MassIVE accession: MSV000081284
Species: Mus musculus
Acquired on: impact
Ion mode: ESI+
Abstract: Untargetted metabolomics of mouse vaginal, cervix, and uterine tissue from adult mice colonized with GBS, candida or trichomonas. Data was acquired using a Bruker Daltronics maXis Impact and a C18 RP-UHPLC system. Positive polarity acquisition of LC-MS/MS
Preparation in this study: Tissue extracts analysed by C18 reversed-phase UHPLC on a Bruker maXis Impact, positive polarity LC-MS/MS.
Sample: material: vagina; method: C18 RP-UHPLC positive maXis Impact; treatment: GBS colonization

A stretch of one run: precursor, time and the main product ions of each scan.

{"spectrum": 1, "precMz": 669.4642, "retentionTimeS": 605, "peak_list": [[669.4694, 100], [226.9532, 39], [158.9623, 17], [311.2938, 8], [667.4413, 7], [265.9635, 6], [352.8333, 6], [90.9770, 5], [656.9221, 5], [536.3348, 4], [622.0294, 4], [302.8589, 4]]}

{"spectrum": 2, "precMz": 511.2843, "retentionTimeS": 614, "peak_list": [[142.9387, 100], [264.2702, 76], [265.2734, 12], [282.2793, 11], [236.2374, 8], [250.2527, 7], [158.9643, 6], [226.9527, 6], [129.9859, 5], [252.2702, 5], [144.9363, 4], [90.9758, 4]]}

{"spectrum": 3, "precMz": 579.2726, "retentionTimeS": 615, "peak_list": [[164.9207, 100], [142.9385, 26], [576.4957, 10], [240.9196, 8], [129.9891, 7], [226.9548, 5], [264.2701, 5], [242.9282, 4], [165.9189, 4], [577.5024, 4], [158.9666, 3], [262.8651, 3]]}

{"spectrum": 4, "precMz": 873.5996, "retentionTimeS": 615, "peak_list": [[873.6057, 100], [226.9519, 18], [808.4847, 8], [362.9285, 5], [294.9363, 4], [265.9637, 3], [809.4872, 3], [90.9752, 3]]}

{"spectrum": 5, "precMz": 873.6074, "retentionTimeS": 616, "peak_list": [[873.6060, 100], [226.9505, 28], [808.4912, 7], [158.9653, 5], [362.9251, 4], [430.9124, 4], [90.9762, 4], [265.9629, 3], [294.9380, 2], [469.9263, 2]]}

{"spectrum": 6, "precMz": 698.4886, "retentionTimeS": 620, "peak_list": [[311.2941, 100], [698.4896, 99], [226.9518, 99], [158.9654, 38], [696.6508, 28], [312.3018, 19], [90.9777, 16], [362.9261, 12], [492.3105, 10], [311.2568, 7], [294.9393, 6], [639.4379, 5], [430.9196, 5], [129.9884, 5]]}

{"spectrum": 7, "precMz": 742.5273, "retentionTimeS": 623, "peak_list": [[283.2634, 100], [742.5244, 69], [255.2320, 42], [340.3215, 38], [311.2945, 32], [312.2938, 18], [284.2674, 17], [265.9629, 17], [226.9500, 15], [368.3540, 11], [380.3141, 10], [341.3267, 10], [256.2338, 9], [536.3350, 9], [618.5488, 7], [285.2724, 5], [129.9865, 5], [158.9659, 4], [537.3405, 4], [90.9762, 4], [600.5109, 4], [619.5490, 4], [352.2754, 3], [313.2956, 3], [408.3411, 3], [184.0759, 3], [284.2283, 3], [381.3131, 3], [740.8250, 3], [312.2502, 3], [717.1444, 3], [200.9468, 3], [197.9739, 3], [716.8120, 2], [702.1385, 2], [717.8240, 2]]}

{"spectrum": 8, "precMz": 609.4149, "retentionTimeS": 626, "peak_list": [[609.4149, 100], [226.9547, 7], [129.9881, 6], [158.9642, 5], [265.9654, 5], [197.9700, 3], [200.9505, 3], [90.9769, 3], [606.5438, 3], [409.2735, 2], [538.3381, 2], [184.0763, 2]]}

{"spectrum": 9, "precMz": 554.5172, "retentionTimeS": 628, "peak_list": [[264.2686, 100], [252.2705, 35], [282.2794, 20], [265.2722, 20], [551.6335, 8], [253.2746, 8], [142.9384, 7], [311.2920, 7], [283.2788, 6], [519.4951, 5], [506.4930, 5], [518.4938, 5], [226.9309, 4], [552.3616, 4], [226.9507, 4], [216.9245, 3], [158.9659, 3], [254.2495, 3], [537.5118, 3], [272.2599, 3], [171.1373, 3]]}

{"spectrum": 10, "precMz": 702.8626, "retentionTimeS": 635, "peak_list": [[226.9519, 100], [158.9647, 24], [90.9763, 9], [294.9397, 8], [265.9634, 8], [362.9261, 6], [699.4878, 3]]}

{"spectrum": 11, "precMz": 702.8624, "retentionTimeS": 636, "peak_list": [[226.9526, 100], [158.9655, 17], [362.9285, 17], [294.9382, 7], [129.9879, 4], [430.9107, 4], [699.4702, 4], [197.9757, 3]]}

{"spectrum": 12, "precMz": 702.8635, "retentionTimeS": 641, "peak_list": [[226.9522, 100], [158.9640, 22], [90.9772, 12], [362.9265, 11], [265.9620, 8], [294.9388, 5], [430.9214, 4], [539.4431, 3], [227.9541, 3], [129.9854, 2]]}

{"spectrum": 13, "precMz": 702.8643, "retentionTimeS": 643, "peak_list": [[226.9517, 100], [158.9645, 24], [362.9284, 16], [294.9400, 8], [265.9613, 6], [90.9738, 5], [430.9163, 4], [227.9568, 2], [129.9868, 2]]}

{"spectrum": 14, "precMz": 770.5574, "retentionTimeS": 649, "peak_list": [[770.5571, 100], [283.2636, 87], [226.9520, 78], [311.2952, 78], [368.3521, 41], [340.3209, 31], [312.2966, 20], [158.9643, 17], [362.9279, 15], [369.3543, 12], [284.2637, 11], [380.3132, 10], [294.9388, 9], [430.9146, 9], [408.3493, 8], [341.3287, 8], [646.5746, 8], [265.9640, 7], [90.9757, 4], [381.3190, 3], [647.5740, 3], [370.3636, 2], [313.2968, 2], [409.3519, 2]]}

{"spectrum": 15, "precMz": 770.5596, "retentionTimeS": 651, "peak_list": [[226.9515, 100], [770.5605, 45], [311.2959, 42], [283.2640, 31], [362.9283, 20], [158.9639, 20], [340.3210, 18], [368.3533, 15], [284.2673, 14], [430.9153, 12], [294.9413, 12], [312.2992, 9], [90.9760, 8], [227.9498, 7], [265.9626, 6], [380.3148, 6], [369.3599, 5], [129.9864, 5], [341.3246, 4], [498.9085, 4], [408.3438, 3]]}

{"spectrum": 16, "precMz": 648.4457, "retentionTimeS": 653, "peak_list": [[648.4459, 100], [226.9498, 13], [158.9665, 5], [265.9667, 3], [242.9235, 3], [628.7690, 3], [243.9485, 2]]}

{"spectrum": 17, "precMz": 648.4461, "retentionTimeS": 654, "peak_list": [[648.4460, 100], [226.9527, 9], [158.9649, 9], [129.9890, 4], [243.9442, 3], [629.0948, 2], [242.9255, 2]]}

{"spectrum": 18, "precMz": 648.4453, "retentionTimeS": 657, "peak_list": [[648.4436, 100], [226.9540, 6], [158.9659, 3], [243.9405, 2], [107.9676, 1], [496.3391, 1], [90.9768, 1], [242.9203, 1], [304.9791, 1], [447.2889, 1], [409.2633, 1], [129.9868, 1]]}

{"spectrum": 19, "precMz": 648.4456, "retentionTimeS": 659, "peak_list": [[648.4445, 100], [226.9511, 4], [129.9885, 2], [243.9390, 1], [158.9655, 1], [265.9655, 1], [90.9768, 1], [438.2883, 1], [242.9282, 1], [389.2462, 1], [563.3826, 1]]}

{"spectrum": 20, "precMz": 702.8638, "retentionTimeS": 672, "peak_list": [[226.9521, 100], [158.9645, 22], [362.9268, 13], [430.9129, 7], [90.9763, 6], [265.9619, 6], [227.9549, 6], [294.9381, 5], [129.9850, 3], [226.8975, 2], [363.9303, 2], [228.9514, 1], [700.5859, 1], [197.9770, 1]]}

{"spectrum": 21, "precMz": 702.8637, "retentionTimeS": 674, "peak_list": [[226.9524, 100], [158.9645, 23], [362.9279, 11], [294.9406, 8], [430.9131, 4], [90.9766, 4], [265.9645, 3], [227.9563, 2], [129.9860, 2], [228.9586, 2], [682.1328, 1]]}

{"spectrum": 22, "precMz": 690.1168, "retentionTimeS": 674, "peak_list": [[667.7919, 100], [667.4575, 78], [668.1246, 58], [226.9513, 54], [216.9259, 22], [668.4603, 22], [265.9655, 20], [158.9641, 15], [90.9769, 10], [129.9848, 7], [227.9569, 6], [243.9421, 5]]}

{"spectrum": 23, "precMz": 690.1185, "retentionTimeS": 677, "peak_list": [[667.7906, 100], [667.4581, 90], [668.1266, 68], [226.9526, 34], [686.4437, 27], [265.9633, 21], [158.9640, 20], [687.4417, 18], [668.4628, 15], [216.9238, 11], [668.7930, 9], [90.9749, 8], [362.9283, 6], [352.8993, 6], [667.6873, 5], [688.4421, 5], [430.9222, 4]]}

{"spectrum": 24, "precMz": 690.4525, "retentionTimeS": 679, "peak_list": [[687.4431, 100], [667.7931, 38], [667.4583, 36], [668.1281, 24], [688.4481, 18], [686.4359, 13], [668.4601, 10], [226.9535, 10], [265.9612, 5], [668.8015, 4], [216.9252, 4], [158.9658, 4], [90.9769, 3], [687.1459, 2], [129.9887, 2], [352.8970, 2], [282.9527, 2]]}

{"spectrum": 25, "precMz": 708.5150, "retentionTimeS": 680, "peak_list": [[607.3900, 100], [551.3294, 85], [663.4532, 81], [495.2683, 60], [608.3950, 33], [664.4550, 31], [552.3295, 27], [226.9498, 23], [265.9630, 21], [496.2673, 20], [439.2041, 13], [667.7869, 11], [667.4626, 9], [129.9884, 9], [665.4628, 9], [609.3965, 8], [304.9745, 6], [158.9639, 6], [440.2092, 5], [197.9697, 5], [311.2981, 5], [553.3243, 4], [665.3934, 4]]}

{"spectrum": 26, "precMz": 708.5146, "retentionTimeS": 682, "peak_list": [[607.3925, 100], [663.4556, 91], [551.3320, 83], [495.2655, 55], [608.3964, 50], [664.4587, 49], [552.3292, 30], [265.9652, 23], [226.9523, 23], [496.2658, 16], [129.9863, 11], [158.9618, 10], [90.9753, 9], [311.2929, 8], [686.7991, 8], [665.4615, 8], [667.8013, 7], [439.2057, 7], [609.4018, 7], [687.4903, 6], [312.3012, 6], [197.9751, 6], [551.2682, 6], [708.5156, 6], [497.2706, 5]]}

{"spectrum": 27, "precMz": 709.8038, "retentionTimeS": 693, "peak_list": [[686.8033, 100], [687.1412, 85], [687.4724, 64], [687.8036, 28], [226.9526, 21], [265.9643, 12], [688.1453, 11], [311.3000, 10], [129.9872, 6], [688.4715, 5], [304.9763, 5], [158.9672, 4], [641.4913, 4], [707.4774, 4]]}

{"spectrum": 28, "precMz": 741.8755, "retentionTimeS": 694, "peak_list": [[265.9631, 100], [226.9516, 73], [158.9648, 30], [129.9872, 20], [401.9341, 15], [687.1410, 14], [362.9275, 13], [197.9785, 12], [90.9763, 11], [687.4690, 9], [738.4943, 9], [599.5131, 8], [333.9515, 7], [686.8012, 7], [266.9652, 6], [265.9265, 6], [265.8995, 5]]}

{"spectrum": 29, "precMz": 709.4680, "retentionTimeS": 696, "peak_list": [[686.8051, 100], [687.1379, 95], [687.4747, 87], [687.8055, 35], [226.9516, 22], [311.2966, 20], [688.1455, 19], [265.9631, 17], [158.9629, 7], [129.9856, 6], [304.9723, 6], [641.5201, 5], [707.4977, 5], [90.9776, 5]]}

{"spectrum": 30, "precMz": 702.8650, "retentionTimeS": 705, "peak_list": [[226.9519, 100], [158.9648, 26], [362.9262, 17], [430.9146, 6], [90.9762, 6], [294.9397, 5], [265.9611, 5], [227.9537, 4], [129.9877, 3], [159.9673, 1], [197.9725, 1]]}
